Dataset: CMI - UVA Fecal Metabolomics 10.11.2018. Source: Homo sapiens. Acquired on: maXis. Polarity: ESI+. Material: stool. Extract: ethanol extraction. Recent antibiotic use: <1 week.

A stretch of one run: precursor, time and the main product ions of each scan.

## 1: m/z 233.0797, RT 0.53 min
84.9612,343
87.0991,97
105.0347,195
123.0793,95
125.9848,92
129.0281,97
144.0007,90
162.9670,165
179.0153,90
181.0422,93
183.0163,84
190.9677,111
197.0345,123
233.0778,999

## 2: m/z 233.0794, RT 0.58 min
84.9599,244
86.0976,130
102.9705,134
113.9642,237
115.0200,130
121.0404,137
125.9889,281
130.9233,154
162.9700,140
163.0102,137
173.9189,147
181.0446,271
190.9926,194
233.0792,999

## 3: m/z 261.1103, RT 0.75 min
86.0953,165
87.0323,147
101.0578,110
128.0877,94
131.9525,94
131.9841,152
132.1020,161
141.9618,94
172.0612,108
200.1292,280
201.0330,96
228.1287,193
246.1347,999
261.1107,420

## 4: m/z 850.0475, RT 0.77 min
227.9282,74
232.9215,50
243.9384,44
245.9410,76
247.9340,43
277.7182,54
321.9684,37
359.9435,48
431.9512,51
543.9678,42
563.9641,72
675.9788,116
808.0048,999
809.0125,121

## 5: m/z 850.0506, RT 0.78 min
164.9580,67
212.9172,113
228.9098,80
229.9191,62
243.9369,80
245.9348,95
248.9225,145
359.9506,79
441.9806,66
451.9534,67
675.9858,128
808.0020,999
809.0022,268
810.0059,69

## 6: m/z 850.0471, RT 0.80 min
153.0026,52
175.9886,59
245.9387,136
246.9280,47
247.0110,48
248.9155,66
256.9592,58
391.9280,78
543.9644,58
563.9627,72
675.9778,109
808.0012,999
808.9289,60
809.0048,164

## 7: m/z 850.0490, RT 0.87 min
216.9612,33
227.9301,33
228.9212,42
245.9404,96
543.9481,40
552.0254,41
605.9125,34
610.4999,38
675.9886,106
807.8685,34
808.0025,999
809.0209,125
810.0328,41
850.0513,89

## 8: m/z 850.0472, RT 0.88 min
153.9877,60
167.9395,71
171.9978,47
227.9282,98
236.9596,77
245.9313,78
265.0486,53
525.5499,54
543.9476,61
675.9749,135
808.0037,999
808.9880,94
809.0303,138
850.0585,126

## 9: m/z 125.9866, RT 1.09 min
79.0170,66
84.9595,999
102.9719,235

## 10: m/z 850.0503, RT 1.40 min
167.9401,77
225.9276,72
227.9323,86
245.9355,91
287.9961,81
299.9295,86
319.9376,70
523.9487,75
543.9568,85
635.9897,66
675.9793,212
808.0005,999
809.0051,219
850.0441,108

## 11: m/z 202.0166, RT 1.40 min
84.9611,414
97.9696,316
101.0603,148
118.9429,999
125.9874,238
132.9737,324
133.0345,144
136.9545,187
141.9610,304
145.0676,160
156.1401,152
159.9683,152
169.1192,140
170.9601,144

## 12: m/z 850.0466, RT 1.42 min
175.9886,49
185.9531,30
227.9267,50
236.9590,47
245.9385,75
299.9254,70
669.8463,33
675.9749,70
693.9984,36
807.8895,44
808.0027,999
808.9981,155
809.9949,44
850.0444,176

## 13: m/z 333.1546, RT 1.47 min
105.0336,276
149.0601,999
150.0637,108

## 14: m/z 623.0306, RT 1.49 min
182.9716,374
210.9162,363
212.9156,605
228.9068,343
229.9237,488
243.9411,511
245.9343,573
246.9220,538
267.9442,605
269.9365,585
331.9513,999
393.9777,382
475.9835,402
477.9889,343

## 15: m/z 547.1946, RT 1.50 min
123.0510,190
127.8867,105
196.8747,120
233.0865,129
260.9969,114
275.0497,117
337.0689,199
337.1071,999
338.1068,355
427.0139,117
481.0477,102
498.4967,102
507.5035,99
517.2416,99

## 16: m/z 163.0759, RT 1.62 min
82.0414,96
84.9601,999
85.0291,78
92.0556,100
100.9684,54
102.9667,137
104.9604,81
105.0339,431
116.9717,72
119.9434,70
135.9466,61
136.9548,91
145.0189,94
163.0739,631

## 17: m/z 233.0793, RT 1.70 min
84.9594,165
125.9885,82
128.9859,121
143.9976,115
144.9612,35
145.0210,97
146.9991,62
163.0286,58
165.0056,39
193.0086,50
208.9765,38
218.0545,44
222.9708,40
233.0814,999

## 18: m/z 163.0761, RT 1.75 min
84.9607,999
90.0324,82
95.0188,84
100.9344,91
105.0339,589
106.0373,88
115.9600,77
117.9789,70
123.0636,93
126.0295,75
144.9730,98
145.0121,210
147.0371,75
163.0776,622

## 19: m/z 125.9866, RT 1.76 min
80.0494,78
83.0512,42
84.9257,52
84.9594,999
85.0282,32
85.0723,39
86.9695,88
97.9905,65
99.0037,55
99.0554,39
102.9707,250
120.9697,57

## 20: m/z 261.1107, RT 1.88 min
85.0658,139
85.9633,128
97.9719,153
105.0338,136
113.1315,114
116.9458,132
141.9594,114
142.0598,150
156.9783,178
197.0839,150
223.0439,182
232.0477,125
237.0604,118
261.1085,999

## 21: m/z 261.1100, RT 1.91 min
84.9590,111
86.0970,148
95.0505,99
109.0976,111
158.8887,116
191.0013,116
201.1786,94
214.1524,99
219.0582,116
225.0586,142
229.0834,116
235.0134,99
249.0052,105
261.1129,999

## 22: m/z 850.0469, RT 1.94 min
227.9428,56
228.9085,149
233.8413,47
243.9432,47
245.9351,83
247.9305,50
249.8965,87
327.0961,54
328.9700,55
675.9803,203
807.9192,65
808.0002,999
808.9965,200
850.0483,145

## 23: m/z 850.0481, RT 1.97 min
155.0041,87
234.9582,71
245.9385,66
248.9154,82
299.9243,74
451.9515,95
543.9637,90
563.9720,132
675.9800,238
686.2064,66
808.0037,999
808.9897,81
809.0154,86
850.0457,198

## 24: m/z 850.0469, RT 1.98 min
182.9691,37
212.9111,38
227.9303,77
228.9116,48
234.9639,44
245.9376,151
299.9261,40
369.0981,37
675.9821,90
807.9214,46
807.9952,999
809.0063,101
810.0096,48
850.0408,60

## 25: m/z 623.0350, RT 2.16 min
125.9889,281
207.9503,260
225.9311,319
228.9103,663
229.9174,330
268.9280,271
274.9318,309
287.9480,337
311.9483,697
393.9688,763
475.9991,354
539.9982,503
558.0179,520
623.0320,999

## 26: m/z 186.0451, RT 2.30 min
84.9602,999
85.9779,114
102.9729,159
105.0094,89
117.9830,152
128.9486,114
144.9915,89
153.0257,89
155.0717,104
158.9595,104
161.9698,114
163.0256,175
169.0614,94
181.0377,149

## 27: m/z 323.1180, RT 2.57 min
97.0620,126
98.0717,73
105.0688,34
112.9896,32
128.0255,56
129.0351,46
140.0093,29
141.0889,208
167.0264,44
172.0531,89
173.0646,56
179.0015,31
237.9872,32
323.1200,999

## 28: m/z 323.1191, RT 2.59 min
97.0659,97
123.0786,95
128.9863,90
141.0904,115
147.1151,108
155.0349,95
188.0909,106
208.0660,113
220.9880,97
233.0423,90
236.9718,127
240.0627,99
263.1116,111
323.1206,999

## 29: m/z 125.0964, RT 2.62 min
80.0479,93
82.0656,123
83.0287,110
83.0482,170
83.0882,137
84.9602,713
88.9124,173
91.0533,97
97.0075,180
97.1032,93
107.0842,286
115.0300,296
116.0019,63
125.0982,999

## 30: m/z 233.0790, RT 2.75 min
110.9748,148
118.0533,934
131.0649,134
148.0521,169
149.0742,141
156.0786,172
158.9954,138
191.0055,141
195.0781,152
197.0105,158
209.0679,203
222.0867,193
223.0863,231
233.0817,999
